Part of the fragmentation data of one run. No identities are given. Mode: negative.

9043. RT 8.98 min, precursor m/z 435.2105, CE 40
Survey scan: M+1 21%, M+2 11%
Peak m/z,Abundance
435.2100,100
419.1790,6
367.1961,4
214.0606,4
214.0402,6
205.1594,6
167.0870,14
155.0012,3
152.9950,7
78.9579,5

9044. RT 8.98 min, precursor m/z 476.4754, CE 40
Peak m/z,Abundance
279.2331,100
196.0377,10
140.0109,5
78.9579,18

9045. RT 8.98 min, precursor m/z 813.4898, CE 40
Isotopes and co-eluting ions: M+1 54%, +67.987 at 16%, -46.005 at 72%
Peak m/z,Abundance
712.8235,31
315.1667,9
300.9943,100
279.2377,25
150.0253,8
58.9580,9

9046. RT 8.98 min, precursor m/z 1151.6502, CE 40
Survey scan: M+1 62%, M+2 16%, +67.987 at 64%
Peak m/z,Abundance
711.4913,35
527.9669,15
300.9800,100
286.2068,12
271.2038,14
195.1323,11
112.9859,17

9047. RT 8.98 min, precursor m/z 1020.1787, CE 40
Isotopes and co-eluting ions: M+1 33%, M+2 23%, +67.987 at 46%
Peak m/z,Abundance
711.5729,40
457.8436,31
301.0160,95
300.9598,67
221.7714,30
221.7405,54
152.9960,100
103.0353,29
78.9581,58

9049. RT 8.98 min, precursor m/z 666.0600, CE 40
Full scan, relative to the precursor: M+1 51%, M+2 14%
Peak m/z,Abundance
666.0606,100
359.0047,6
300.9814,15
249.0598,4
221.0637,4
193.0670,3
184.0399,31
179.0117,4
99.9255,6
74.0060,5

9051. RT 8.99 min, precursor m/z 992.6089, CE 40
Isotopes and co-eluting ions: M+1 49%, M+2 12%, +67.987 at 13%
Peak m/z,Abundance
678.3566,29
476.2833,55
456.2047,26
301.0072,100
279.2371,35
169.9429,26
77.9238,29
69.9728,28

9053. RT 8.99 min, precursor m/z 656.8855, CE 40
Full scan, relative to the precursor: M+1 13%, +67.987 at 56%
Peak m/z,Abundance
300.9889,28
217.1288,100
132.8696,12
88.0254,12

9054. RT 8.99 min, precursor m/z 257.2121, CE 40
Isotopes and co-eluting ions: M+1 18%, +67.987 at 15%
Peak m/z,Abundance
257.2122,100
211.2063,55
209.1903,3

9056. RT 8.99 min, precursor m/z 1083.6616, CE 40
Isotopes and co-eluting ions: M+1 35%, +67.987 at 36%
Peak m/z,Abundance
1056.1329,18
724.6355,18
711.9747,54
695.7374,18
504.3166,31
301.0110,100
300.9670,71
279.2364,39
275.1026,17
205.1540,17

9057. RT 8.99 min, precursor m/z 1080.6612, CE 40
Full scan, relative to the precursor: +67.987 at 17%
Peak m/z,Abundance
962.6380,13
711.0440,28
611.3359,13
582.9718,10
506.2101,12
393.3970,12
328.3496,13
300.9957,100
282.8888,10
275.7407,11

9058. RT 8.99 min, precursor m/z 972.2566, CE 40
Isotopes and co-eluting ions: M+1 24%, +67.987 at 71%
Peak m/z,Abundance
760.6699,31
711.0551,26
647.0143,30
529.4946,28
444.1907,33
301.0246,48
300.9713,100
248.9635,46
221.7778,27
221.7471,59

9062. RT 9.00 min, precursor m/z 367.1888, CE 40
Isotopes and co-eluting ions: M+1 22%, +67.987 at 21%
Peak m/z,Abundance
367.1888,51
299.2014,100

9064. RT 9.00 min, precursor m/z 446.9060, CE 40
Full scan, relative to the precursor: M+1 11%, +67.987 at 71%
Peak m/z,Abundance
310.9338,5
300.9808,8
242.9432,42
186.9403,6
174.9779,7
174.9555,100
146.9604,48
118.9660,4

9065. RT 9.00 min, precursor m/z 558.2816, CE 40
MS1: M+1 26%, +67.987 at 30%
Peak m/z,Abundance
490.2943,90
300.9803,14
279.2331,100
210.0554,9
154.0279,6
78.9579,14

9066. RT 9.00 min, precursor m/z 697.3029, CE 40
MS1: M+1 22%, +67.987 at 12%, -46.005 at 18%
Peak m/z,Abundance
300.9811,100
251.0324,16
236.9516,16
112.9861,16
99.9276,14
82.0539,14

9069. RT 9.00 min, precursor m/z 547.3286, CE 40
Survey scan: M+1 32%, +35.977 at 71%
Peak m/z,Abundance
547.3337,100
479.2859,48
473.2928,12
455.2846,13
300.9881,18
280.2404,17
221.7423,15
175.0394,56
133.0301,25
78.9586,13

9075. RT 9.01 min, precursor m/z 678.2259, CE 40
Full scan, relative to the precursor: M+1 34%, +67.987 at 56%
Peak m/z,Abundance
628.4079,11
610.2483,41
542.2563,24
300.9997,26
281.9360,13
216.2702,100
152.9951,58
89.9591,12
78.9586,39

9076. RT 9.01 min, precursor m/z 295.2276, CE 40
Peak m/z,Abundance
295.2313,88
214.8068,15
158.9777,19
130.9827,10
98.9638,20
98.9555,100
96.9590,26
71.0490,14

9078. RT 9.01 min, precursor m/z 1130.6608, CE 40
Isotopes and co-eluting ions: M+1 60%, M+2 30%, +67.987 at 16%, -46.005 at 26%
Peak m/z,Abundance
958.8886,17
772.9940,14
710.2104,23
710.0977,18
476.2858,38
427.0992,15
300.9850,100
279.2352,33
172.9986,15

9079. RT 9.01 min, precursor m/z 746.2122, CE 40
Peak m/z,Abundance
300.9773,13
280.2358,13
279.2328,100
256.2406,8
255.2329,46
152.9954,17
78.9579,20

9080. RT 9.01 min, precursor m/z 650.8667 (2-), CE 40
Peak m/z,Abundance
1268.1688,37
1198.2202,32
533.0192,33
300.9749,100
300.6089,32
279.2333,33
227.0839,36
221.7359,65
221.7149,48
174.9550,71

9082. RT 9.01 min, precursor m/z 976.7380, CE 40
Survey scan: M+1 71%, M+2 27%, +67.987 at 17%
Peak m/z,Abundance
976.7422,60
710.4902,10
477.2831,31
476.2816,25
300.9865,31
280.2383,9
279.2329,100
255.2333,40
152.9969,11
78.9578,41

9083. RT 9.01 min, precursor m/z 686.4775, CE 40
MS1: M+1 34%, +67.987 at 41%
Peak m/z,Abundance
686.4794,75
301.0071,56
300.9654,21
280.2383,13
279.2362,26
268.8026,12
227.2020,100
181.8689,11
152.9970,46
78.9585,35

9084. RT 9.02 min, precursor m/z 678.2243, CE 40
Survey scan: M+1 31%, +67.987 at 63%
Peak m/z,Abundance
610.2334,88
542.2569,44
512.4490,19
300.9743,44
243.8795,16
212.9684,17
152.9951,100
78.9586,64
57.0871,17

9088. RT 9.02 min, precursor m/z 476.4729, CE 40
Peak m/z,Abundance
279.2332,64
196.0377,7
171.0057,30
152.9950,24
140.0108,5
96.9685,8
78.9579,100
52.9188,5

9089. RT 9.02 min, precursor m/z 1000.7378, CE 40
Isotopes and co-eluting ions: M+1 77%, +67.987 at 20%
Peak m/z,Abundance
1000.7370,79
711.2000,25
655.2562,9
523.9683,10
355.1602,9
308.2964,10
300.9978,89
279.2334,100
181.9999,10
78.9583,16

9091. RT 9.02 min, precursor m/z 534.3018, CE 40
Peak m/z,Abundance
476.2784,100
312.2919,30
311.9782,6
300.9947,12
279.2331,80
196.0392,7
171.0076,15
152.9951,22
96.9693,5
78.9579,65

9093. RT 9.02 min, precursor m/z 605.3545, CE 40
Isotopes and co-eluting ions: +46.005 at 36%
Peak m/z,Abundance
474.5653,9
463.2195,11
300.9901,45
256.1967,10
245.0366,9
213.8622,58
213.8358,100
168.9324,10
110.0960,10
89.0240,28

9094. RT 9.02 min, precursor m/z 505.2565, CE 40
Peak m/z,Abundance
280.2366,100
279.2332,44
213.8289,5
78.9580,6

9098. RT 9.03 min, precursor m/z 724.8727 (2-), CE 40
Peak m/z,Abundance
862.1464,12
712.5159,15
397.1338,11
362.0010,11
316.9486,15
304.5607,12
301.0275,13
300.9824,100
279.2339,14
112.9845,24

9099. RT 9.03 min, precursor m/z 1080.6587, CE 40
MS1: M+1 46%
Peak m/z,Abundance
710.9229,42
481.9320,16
301.0069,100
300.9652,35
250.7208,18
239.1082,15
224.7672,17
90.9807,21

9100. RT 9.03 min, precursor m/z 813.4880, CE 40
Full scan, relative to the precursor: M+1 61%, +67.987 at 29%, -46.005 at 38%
Peak m/z,Abundance
710.9501,29
600.4961,17
301.0062,100
293.1843,35
279.2371,49
241.8604,16
218.9016,15
82.0311,19
78.8728,16

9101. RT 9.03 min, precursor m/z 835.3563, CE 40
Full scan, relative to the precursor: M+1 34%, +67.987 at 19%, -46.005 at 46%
Peak m/z,Abundance
327.2240,6
301.0053,22
213.9201,14
213.8946,100
112.9859,6

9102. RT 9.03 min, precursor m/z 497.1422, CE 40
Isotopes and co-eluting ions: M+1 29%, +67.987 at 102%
Peak m/z,Abundance
429.1648,5
361.1673,20
293.1794,100
213.9109,9
213.8726,12
96.9589,31

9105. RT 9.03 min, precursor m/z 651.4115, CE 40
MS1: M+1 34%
Peak m/z,Abundance
493.4720,18
409.6430,17
376.4022,17
338.6180,15
301.0027,100
79.3664,20
73.5474,15
62.5185,29
51.3366,14

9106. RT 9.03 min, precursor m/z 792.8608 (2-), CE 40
Peak m/z,Abundance
476.2778,47
300.9703,7
293.1793,100
279.2326,13
214.0591,10
214.0392,11
214.0184,6
171.0057,10
152.9951,14

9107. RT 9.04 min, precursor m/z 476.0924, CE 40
Peak m/z,Abundance
300.9964,6
279.2331,29
171.0057,30
152.9950,24
96.9684,8
78.9579,100
52.9189,5

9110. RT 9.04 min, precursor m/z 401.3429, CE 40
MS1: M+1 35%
Peak m/z,Abundance
401.3431,100
381.0060,2
359.3383,4
340.9888,2
301.0085,8
300.9651,4
122.0377,2
112.9859,6
81.0341,2
79.1137,1

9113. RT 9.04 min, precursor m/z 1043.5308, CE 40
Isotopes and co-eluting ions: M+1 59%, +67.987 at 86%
Peak m/z,Abundance
711.0933,28
671.1921,29
476.2854,95
301.0888,31
301.0254,49
300.9741,100
171.0079,30
141.0824,27
93.9321,28
78.9584,73

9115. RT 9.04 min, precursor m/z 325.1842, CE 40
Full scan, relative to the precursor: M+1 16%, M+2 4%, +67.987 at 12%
Peak m/z,Abundance
325.1845,100
257.2125,3
183.0116,39

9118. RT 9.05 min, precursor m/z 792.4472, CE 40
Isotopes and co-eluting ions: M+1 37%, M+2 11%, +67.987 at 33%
Peak m/z,Abundance
476.2766,45
301.0113,17
300.9695,22
293.1793,100
279.2345,10
171.0072,16
152.9973,16
96.9589,52
78.9586,36

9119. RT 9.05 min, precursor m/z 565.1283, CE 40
Peak m/z,Abundance
505.3140,100
504.3117,20
361.1670,39
300.9852,13
293.1796,78
280.2367,100
279.2332,95
214.0602,13
214.0404,15
96.9591,22

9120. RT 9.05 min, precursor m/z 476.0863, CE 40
Peak m/z,Abundance
279.2330,24
171.0057,33
152.9950,27
96.9685,8
78.9579,100

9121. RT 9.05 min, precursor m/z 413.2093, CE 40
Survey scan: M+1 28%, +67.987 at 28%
Peak m/z,Abundance
413.2112,26
300.9941,8
277.2174,100
152.9950,26

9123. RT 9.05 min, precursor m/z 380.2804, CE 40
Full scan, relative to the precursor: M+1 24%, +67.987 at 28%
Peak m/z,Abundance
380.2810,100
336.2546,79
318.2444,29
301.0172,7
300.9755,19
292.2702,10
175.9590,18
174.9556,17
146.9621,13
74.0236,98

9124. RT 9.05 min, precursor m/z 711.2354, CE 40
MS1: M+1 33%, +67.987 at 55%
Peak m/z,Abundance
612.5769,31
586.7672,30
507.2810,96
333.3292,32
301.0081,68
300.9694,43
300.9465,35
279.2365,100
221.7445,65
63.0225,29

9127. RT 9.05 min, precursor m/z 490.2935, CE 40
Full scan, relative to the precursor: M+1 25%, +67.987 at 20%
Peak m/z,Abundance
490.2942,60
280.2362,4
279.2330,100
210.0534,9
78.9579,14

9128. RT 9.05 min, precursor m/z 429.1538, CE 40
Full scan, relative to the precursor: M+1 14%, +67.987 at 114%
Peak m/z,Abundance
429.1588,5
361.1665,17
293.1794,100
96.9590,35

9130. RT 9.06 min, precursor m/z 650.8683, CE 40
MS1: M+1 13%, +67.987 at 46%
Peak m/z,Abundance
570.2567,19
453.2283,16
301.0066,100
300.9654,36
242.9473,20
176.1941,17
174.9575,33
146.9614,20

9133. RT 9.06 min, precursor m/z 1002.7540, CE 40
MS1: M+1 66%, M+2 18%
Peak m/z,Abundance
1002.7493,96
638.6243,14
529.1317,12
300.9965,34
281.2523,36
279.2329,100
78.9587,37

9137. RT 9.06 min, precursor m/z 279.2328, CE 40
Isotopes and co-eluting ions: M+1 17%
Peak m/z,Abundance
279.2328,100
279.2001,4
279.1845,2
279.1639,2

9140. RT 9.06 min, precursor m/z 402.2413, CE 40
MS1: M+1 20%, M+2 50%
Peak m/z,Abundance
402.2422,61
96.9685,14
78.9579,100

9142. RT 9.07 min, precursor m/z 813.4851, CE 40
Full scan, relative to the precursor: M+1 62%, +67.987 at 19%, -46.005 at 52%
Peak m/z,Abundance
710.5109,13
710.3936,25
595.1430,13
300.9938,100
294.1876,14
293.1815,15
279.2369,48
141.1769,12
121.8812,14
96.9598,15

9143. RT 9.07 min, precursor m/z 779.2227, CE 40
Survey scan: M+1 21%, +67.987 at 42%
Peak m/z,Abundance
514.2773,13
482.1232,13
349.2953,13
300.9971,30
216.9318,100
106.9133,11
60.9715,11

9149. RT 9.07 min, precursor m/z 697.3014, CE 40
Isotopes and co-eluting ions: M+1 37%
Peak m/z,Abundance
300.9968,28
213.4853,100
182.0715,6
124.4668,4
108.4417,5
85.4057,4
62.4614,7
62.4584,6
56.2273,4

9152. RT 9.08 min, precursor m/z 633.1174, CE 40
Peak m/z,Abundance
619.7365,21
382.0428,18
361.1678,36
300.9841,88
293.1796,100
279.2495,19
112.9850,32
96.9595,44
80.1148,16
61.9253,16

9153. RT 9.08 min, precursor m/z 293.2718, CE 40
Peak m/z,Abundance
96.9589,100

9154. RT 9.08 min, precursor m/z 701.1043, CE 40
Peak m/z,Abundance
503.2746,17
361.1720,18
301.0024,100
293.1816,39
224.9292,17
122.1192,15
79.1115,16
78.9583,18

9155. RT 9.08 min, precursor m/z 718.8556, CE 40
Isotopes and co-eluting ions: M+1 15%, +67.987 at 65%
Peak m/z,Abundance
505.5328,47
301.0023,100
300.9687,53
50.0730,38

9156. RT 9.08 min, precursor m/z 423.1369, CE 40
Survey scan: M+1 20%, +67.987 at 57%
Peak m/z,Abundance
423.1374,64
355.3279,6
300.9840,13
293.1794,100
96.9590,79

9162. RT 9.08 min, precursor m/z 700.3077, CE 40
Peak m/z,Abundance
398.7357,39
303.7958,31
301.0098,100
300.9682,84
295.9771,34
285.0718,35
233.0329,36
112.9855,72

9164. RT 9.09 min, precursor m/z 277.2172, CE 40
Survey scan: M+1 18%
Peak m/z,Abundance
277.2174,100
256.9886,5
236.9980,2
228.9911,3
216.9921,3
212.9978,2
192.9914,4
188.9983,2
155.9139,1
67.0970,1

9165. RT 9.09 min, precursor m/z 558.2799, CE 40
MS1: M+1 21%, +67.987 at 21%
Peak m/z,Abundance
558.2778,57
503.2888,11
490.2949,100
301.0189,15
300.9769,58
279.2328,96
242.2223,20
241.0127,11
152.9962,19
78.9587,33

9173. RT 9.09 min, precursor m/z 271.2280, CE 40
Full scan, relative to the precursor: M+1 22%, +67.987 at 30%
Peak m/z,Abundance
271.2281,100
225.2256,3
214.1163,21
59.0126,69

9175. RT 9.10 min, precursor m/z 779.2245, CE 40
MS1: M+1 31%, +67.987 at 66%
Peak m/z,Abundance
614.7327,20
557.3187,27
300.9825,100
279.2344,24
239.9443,19
92.8721,21
54.9165,20

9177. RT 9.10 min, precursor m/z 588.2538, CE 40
Peak m/z,Abundance
528.3096,70
520.2724,20
452.2799,62
316.9521,17
303.2333,32
300.9981,38
255.2333,100
248.9599,25
112.9845,71
78.9585,21

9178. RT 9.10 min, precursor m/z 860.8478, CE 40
Peak m/z,Abundance
710.6461,25
439.3745,20
300.9797,100
125.9840,15
78.9582,26

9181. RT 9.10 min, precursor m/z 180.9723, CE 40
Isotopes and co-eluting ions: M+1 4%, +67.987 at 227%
Peak m/z,Abundance
112.9845,100

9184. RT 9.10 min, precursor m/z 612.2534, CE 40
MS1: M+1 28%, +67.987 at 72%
Peak m/z,Abundance
476.2791,100
475.1168,9
301.0172,17
300.9744,34
279.2350,13
171.0073,11
152.9973,11
137.0277,8
130.9298,7
78.9580,59

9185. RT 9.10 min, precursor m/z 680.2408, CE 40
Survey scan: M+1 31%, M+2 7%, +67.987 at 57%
Peak m/z,Abundance
476.2800,54
300.9922,28
214.9761,100
152.9966,8
78.9585,18

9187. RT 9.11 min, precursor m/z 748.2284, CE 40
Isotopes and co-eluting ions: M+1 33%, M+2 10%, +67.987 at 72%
Peak m/z,Abundance
300.9759,16
281.2480,30
280.2394,32
279.2348,33
256.2396,15
255.2367,44
215.9333,100
171.0069,16
152.9967,20
78.9584,39

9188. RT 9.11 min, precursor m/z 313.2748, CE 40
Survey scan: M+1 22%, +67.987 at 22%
Peak m/z,Abundance
313.2748,100
300.9983,2
295.2666,1
293.0052,1
273.0000,1
267.2720,2
252.9912,1
215.1929,2
215.1672,5
91.0216,2

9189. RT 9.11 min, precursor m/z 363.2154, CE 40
Peak m/z,Abundance
363.2171,13
345.2439,17
295.2324,100
295.1832,65
249.2228,9
226.9660,16
158.9777,37
130.9826,18
98.9558,23
96.9589,9

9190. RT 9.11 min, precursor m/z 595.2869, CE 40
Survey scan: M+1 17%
Peak m/z,Abundance
595.2910,100
300.9832,14
279.2331,47
241.0141,16
221.7653,8
221.7404,12
152.9950,62
112.9856,25
96.9692,7
78.9579,46

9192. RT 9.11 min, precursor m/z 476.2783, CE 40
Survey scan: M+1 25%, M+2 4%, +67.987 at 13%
Peak m/z,Abundance
476.2788,100
279.2330,8
171.0057,22
152.9952,18
96.9684,8
78.9579,78

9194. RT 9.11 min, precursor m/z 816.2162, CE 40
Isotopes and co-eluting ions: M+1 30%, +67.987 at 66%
Peak m/z,Abundance
688.8078,11
659.6290,12
421.0674,12
300.9773,30
215.1990,30
215.1736,100
198.8907,11
170.0770,11
113.9268,10

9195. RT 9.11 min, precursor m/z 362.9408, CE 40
Peak m/z,Abundance
345.2433,10
295.2327,77
295.1827,43
294.1829,100
293.1799,11
226.9660,17
158.9778,39
130.9829,19
98.9559,16
96.9590,55

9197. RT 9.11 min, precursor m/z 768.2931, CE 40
Peak m/z,Abundance
504.4202,8
452.3712,8
309.2834,13
300.9893,29
293.1820,9
281.2487,41
280.2405,10
279.2332,49
214.9478,100
78.9587,11

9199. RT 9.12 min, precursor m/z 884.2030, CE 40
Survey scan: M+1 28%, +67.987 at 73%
Peak m/z,Abundance
710.2538,35
612.8240,23
300.9830,100
100.0513,15

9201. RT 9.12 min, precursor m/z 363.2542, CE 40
Peak m/z,Abundance
363.2586,27
345.2433,13
295.2317,100
295.1822,48
249.2224,8
226.9655,17
158.9777,35
141.1277,7
130.9827,18
98.9556,17

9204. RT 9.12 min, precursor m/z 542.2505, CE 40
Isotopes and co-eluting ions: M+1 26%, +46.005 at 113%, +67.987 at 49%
Peak m/z,Abundance
542.2519,85
300.9871,15
279.2374,13
262.0169,7
238.2094,6
230.0564,7
216.0728,11
216.0459,47
152.9952,100
78.9579,52

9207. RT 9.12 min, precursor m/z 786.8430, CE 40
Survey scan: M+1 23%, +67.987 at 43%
Peak m/z,Abundance
343.8840,7
301.0103,18
214.0688,13
214.0437,100
120.0236,6
83.9062,7

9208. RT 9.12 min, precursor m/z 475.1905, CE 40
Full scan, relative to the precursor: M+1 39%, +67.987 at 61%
Peak m/z,Abundance
339.2152,100
300.9877,26
293.1812,8
271.2274,52
215.1718,82
152.9965,8
112.9856,11
96.9683,43
78.9584,24
59.0127,35

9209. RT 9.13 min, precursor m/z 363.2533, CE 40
Peak m/z,Abundance
345.2429,12
295.2322,100
295.1830,36
249.2231,9
226.9660,14
215.0108,17
158.9777,38
141.1274,7
130.9825,20
98.9557,17

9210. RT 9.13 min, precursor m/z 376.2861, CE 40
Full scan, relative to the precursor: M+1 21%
Peak m/z,Abundance
376.2856,97
300.9858,42
299.6765,5
291.3041,5
175.8736,4
116.0705,100
104.9536,12
102.9561,11

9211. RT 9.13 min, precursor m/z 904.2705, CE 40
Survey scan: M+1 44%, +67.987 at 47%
Peak m/z,Abundance
883.5321,10
300.9762,35
272.0657,12
213.9210,49
213.8946,100
128.9850,10
73.9035,9

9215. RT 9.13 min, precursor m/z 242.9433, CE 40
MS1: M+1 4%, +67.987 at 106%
Peak m/z,Abundance
174.9555,100
146.9603,69
118.9652,14

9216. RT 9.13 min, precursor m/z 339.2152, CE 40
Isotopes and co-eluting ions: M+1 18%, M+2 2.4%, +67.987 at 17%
Peak m/z,Abundance
339.2155,56
271.2282,100
183.0117,4
108.9900,7
59.0127,69

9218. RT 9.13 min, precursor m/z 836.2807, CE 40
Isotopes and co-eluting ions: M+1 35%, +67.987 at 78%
Peak m/z,Abundance
724.8593,16
710.0229,23
300.9847,100
147.9244,16
112.9854,17

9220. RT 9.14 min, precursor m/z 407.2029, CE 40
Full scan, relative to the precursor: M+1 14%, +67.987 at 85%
Peak m/z,Abundance
367.0010,8
339.2156,100
300.9984,35
293.1813,10
271.2279,48
152.9950,55
112.9859,14
78.9585,21
69.9972,7
59.0127,43

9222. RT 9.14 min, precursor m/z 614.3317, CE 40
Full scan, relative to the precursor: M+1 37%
Peak m/z,Abundance
614.3359,34
452.2845,28
310.0265,7
300.9826,28
255.2329,47
214.0766,100
214.0525,10
134.9644,7
126.8748,7
78.9585,12

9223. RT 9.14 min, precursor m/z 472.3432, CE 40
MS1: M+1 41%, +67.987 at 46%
Peak m/z,Abundance
472.3439,100
428.3512,24
411.3350,10
300.9969,8
221.7473,7
214.1318,5
214.0963,9
214.0602,32
175.0892,5
109.0662,8

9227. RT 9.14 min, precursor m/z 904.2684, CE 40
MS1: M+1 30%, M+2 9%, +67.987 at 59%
Peak m/z,Abundance
321.8536,28
300.9790,100
112.9851,37
78.0837,22

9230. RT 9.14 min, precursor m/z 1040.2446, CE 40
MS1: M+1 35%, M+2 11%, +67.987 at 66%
Peak m/z,Abundance
373.1079,18
344.0371,21
300.9898,100
143.0801,19
112.9852,34

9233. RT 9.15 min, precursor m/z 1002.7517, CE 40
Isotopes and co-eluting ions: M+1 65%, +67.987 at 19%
Peak m/z,Abundance
1002.7490,100
711.6716,41
301.0038,100
300.9613,24
281.2519,47
280.2413,21
279.2325,83
178.8924,11
164.8806,12
106.9775,10

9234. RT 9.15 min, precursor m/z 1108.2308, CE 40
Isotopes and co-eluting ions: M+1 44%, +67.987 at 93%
Peak m/z,Abundance
900.8443,19
711.6014,21
440.4774,19
301.0438,23
300.9864,100
296.3386,18
260.8358,20
246.7817,16
236.0256,19
112.9856,33

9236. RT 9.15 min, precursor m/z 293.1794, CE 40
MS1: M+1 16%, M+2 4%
Peak m/z,Abundance
293.1794,100
96.9590,74

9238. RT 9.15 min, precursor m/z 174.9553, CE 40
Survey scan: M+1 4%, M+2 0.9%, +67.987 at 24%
Peak m/z,Abundance
174.9554,16
160.9759,5
146.9603,100
118.9652,31

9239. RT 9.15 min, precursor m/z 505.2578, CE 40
Peak m/z,Abundance
280.2366,100
279.2332,41
224.0692,9
168.0424,4
78.9579,19

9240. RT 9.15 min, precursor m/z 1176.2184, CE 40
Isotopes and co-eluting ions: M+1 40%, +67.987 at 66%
Peak m/z,Abundance
1012.8318,12
707.0480,10
300.9787,45
213.5006,96
213.4739,100
97.4403,9
91.4155,11
82.8492,9

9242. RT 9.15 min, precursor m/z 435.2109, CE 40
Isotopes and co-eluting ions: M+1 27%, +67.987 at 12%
Peak m/z,Abundance
435.2087,100
419.1865,9
300.9993,15
205.1612,4
167.0889,11
154.9993,13
154.0002,9
152.9952,32
138.0237,3
78.9580,14

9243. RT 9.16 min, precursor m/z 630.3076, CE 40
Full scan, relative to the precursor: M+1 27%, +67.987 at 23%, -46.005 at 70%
Peak m/z,Abundance
301.0079,38
300.9663,14
110.9747,100
68.9033,7

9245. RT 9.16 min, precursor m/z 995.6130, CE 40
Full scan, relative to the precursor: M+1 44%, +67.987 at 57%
Peak m/z,Abundance
438.8637,26
301.1515,19
301.0357,19
300.9821,100
276.1827,18
241.9288,20
198.8732,21
136.1808,21

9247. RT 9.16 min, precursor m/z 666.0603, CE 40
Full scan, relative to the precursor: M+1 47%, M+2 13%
Peak m/z,Abundance
666.0599,100
301.7138,5
300.9992,27
221.0628,5
184.0402,26
104.1112,5
99.9257,7
90.9270,5

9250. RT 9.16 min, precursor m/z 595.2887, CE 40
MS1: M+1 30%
Peak m/z,Abundance
595.2895,100
415.2304,2
315.0545,4
300.9878,12
279.2330,48
241.0116,21
152.9950,42
112.9855,4
96.9683,10
78.9579,35

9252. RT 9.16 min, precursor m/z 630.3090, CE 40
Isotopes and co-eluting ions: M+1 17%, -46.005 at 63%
Peak m/z,Abundance
621.7604,8
470.2107,8
392.2193,8
392.1629,10
312.7469,7
301.0097,17
300.9711,14
276.9224,8
110.9746,100

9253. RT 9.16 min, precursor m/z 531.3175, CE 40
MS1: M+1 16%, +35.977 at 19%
Peak m/z,Abundance
531.3240,28
300.9969,100
295.1006,19
279.2369,63
111.8796,20

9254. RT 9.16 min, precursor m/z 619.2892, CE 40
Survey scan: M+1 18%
Peak m/z,Abundance
619.2905,100
303.2383,26
301.0134,62
300.9695,75
275.1069,17
202.1151,19
159.1734,19
152.9971,54
78.9585,50
78.0043,17

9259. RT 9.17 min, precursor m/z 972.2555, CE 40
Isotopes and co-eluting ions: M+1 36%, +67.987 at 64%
Peak m/z,Abundance
710.3480,26
710.2262,24
300.9929,100
255.2336,15
134.0059,13
112.9852,17

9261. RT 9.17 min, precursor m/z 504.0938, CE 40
Peak m/z,Abundance
279.2331,100
224.0694,9
78.9579,11

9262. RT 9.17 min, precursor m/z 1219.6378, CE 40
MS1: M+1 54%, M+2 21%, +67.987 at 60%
Peak m/z,Abundance
965.4037,6
714.2505,21
652.2330,8
560.3766,6
301.0012,59
300.9604,7
279.2334,10
180.9719,17
112.9845,100
101.8935,6

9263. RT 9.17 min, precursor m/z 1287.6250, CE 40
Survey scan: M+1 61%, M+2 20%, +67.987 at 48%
Peak m/z,Abundance
844.3266,9
726.1046,10
715.4206,15
715.2770,18
438.9839,9
301.0120,57
300.9681,45
248.9598,24
180.9725,14
112.9846,100

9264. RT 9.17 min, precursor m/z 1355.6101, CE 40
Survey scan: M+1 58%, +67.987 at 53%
Peak m/z,Abundance
711.2139,28
459.4511,22
425.0971,19
419.9101,20
301.0063,71
295.9065,21
248.9607,58
191.9347,23
180.9725,30
112.9847,100

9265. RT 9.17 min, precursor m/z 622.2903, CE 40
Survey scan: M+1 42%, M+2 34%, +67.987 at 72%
Peak m/z,Abundance
525.5781,8
365.9725,11
300.9814,100
102.9563,17
51.0274,7

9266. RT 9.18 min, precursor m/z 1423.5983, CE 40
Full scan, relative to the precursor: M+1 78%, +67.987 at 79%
Peak m/z,Abundance
1079.4752,13
710.9842,38
457.7504,13
374.9960,11
343.1670,11
316.9492,16
300.9812,100
300.2743,14
248.9612,15
112.9841,50

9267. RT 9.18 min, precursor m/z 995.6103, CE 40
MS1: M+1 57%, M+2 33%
Peak m/z,Abundance
768.0308,17
311.0824,18
301.0576,17
300.9913,100
300.9375,21
279.2050,18
221.7562,17
144.9085,18

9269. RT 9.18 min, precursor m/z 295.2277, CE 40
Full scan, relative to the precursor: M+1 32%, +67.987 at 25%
Peak m/z,Abundance
277.2221,10
274.9967,7
249.2227,22
158.9779,37
155.1449,8
141.1276,19
130.9842,23
98.9641,22
98.9558,100
96.9590,23

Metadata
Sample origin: Triticum aestivum
Instrument: Thermo Q Exactive HF-X Orbitrap
Study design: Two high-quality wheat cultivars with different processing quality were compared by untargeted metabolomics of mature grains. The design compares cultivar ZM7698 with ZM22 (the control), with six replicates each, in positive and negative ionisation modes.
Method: negative polarity, C18
Strain: Zhoumai 22
Extract: 80% methanol
Material: grain
This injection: cultivar: ZM22
Dataset: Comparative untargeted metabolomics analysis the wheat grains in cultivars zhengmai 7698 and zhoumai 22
